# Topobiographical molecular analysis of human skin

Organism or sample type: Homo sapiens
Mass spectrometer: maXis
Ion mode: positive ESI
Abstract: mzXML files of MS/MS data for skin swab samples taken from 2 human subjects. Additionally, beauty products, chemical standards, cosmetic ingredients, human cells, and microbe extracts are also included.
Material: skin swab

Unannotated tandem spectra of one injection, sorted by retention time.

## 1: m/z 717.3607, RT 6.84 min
strong (>30%): 201.109 495.255 513.263 514.266
medium (5-30%): 101.055 111.042 120.087 273.167 287.064 295.153 423.196 473.263 496.261 575.148 577.236 581.335 645.463 696.438

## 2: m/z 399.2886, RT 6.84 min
strong (>30%): 105.032 177.089 178.094
medium (5-30%): 106.033 112.997 129.051 145.127 158.098 178.122 195.127 201.107 221.097 242.083 277.021 278.095 296.125 379.306 397.275

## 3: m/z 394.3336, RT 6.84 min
strong (>30%): 195.121 377.324
medium (5-30%): 105.033 133.085 177.088 177.109 183.209 196.122 378.328 379.323
weak (<5%): 116.970 126.060 151.095 197.128 197.182 201.110 273.163 277.074

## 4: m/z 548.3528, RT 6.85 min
strong (>30%): 201.109 273.167 313.235 401.213 513.340 531.349
medium (5-30%): 101.059 111.042 129.053 255.194 274.171 314.240 331.245 402.219 514.339 515.341 532.355 533.354

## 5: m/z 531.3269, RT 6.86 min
strong (>30%): 201.109 273.168 313.234 314.238 401.214
medium (5-30%): 101.058 111.043 129.053 177.087 274.172 291.180 402.218 403.216 511.416 513.340 514.346 529.309
weak (<5%): 219.122

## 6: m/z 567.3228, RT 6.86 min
strong (>30%): 553.428
medium (5-30%): 133.085 177.111 183.207 221.135 271.259 315.285 371.224 372.225 554.432
weak (<5%): 127.142 265.161 283.168 318.721 359.306 421.349 509.399

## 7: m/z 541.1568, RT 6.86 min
strong (>30%): 105.031 107.083 121.099 141.114 161.132 177.091 194.894 221.130 278.078 286.236 313.250 320.192 341.161 498.489 501.296 523.359 538.188 538.215

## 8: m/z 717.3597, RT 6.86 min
strong (>30%): 495.255 513.264
medium (5-30%): 101.060 163.077 177.084 254.165 273.166 274.168 313.167 351.250 355.281 356.276 421.210 423.198 496.263 514.274 645.470 679.405

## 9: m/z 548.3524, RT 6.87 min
strong (>30%): 201.110 273.167 313.235 401.212 513.339
medium (5-30%): 101.059 111.041 129.051 274.169 291.180 314.237 329.159 331.250 402.220 419.225 531.350 532.353 546.342

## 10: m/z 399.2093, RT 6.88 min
strong (>30%): 105.032 177.089
medium (5-30%): 123.047 178.091
weak (<5%): 179.094 194.046 201.112 396.277

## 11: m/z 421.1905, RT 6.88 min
strong (>30%): 133.085 239.146 281.053 387.251
medium (5-30%): 89.057 105.032 105.070 106.039 127.148 136.068 155.105 177.088 187.023 195.118 199.122 275.168 280.171 281.250

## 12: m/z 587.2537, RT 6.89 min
strong (>30%): 177.089 263.124
medium (5-30%): 105.031 111.044 133.091 178.096 199.116 244.155 261.107 305.131 377.189 378.194 379.195 391.019 463.232 464.235 585.383 585.416
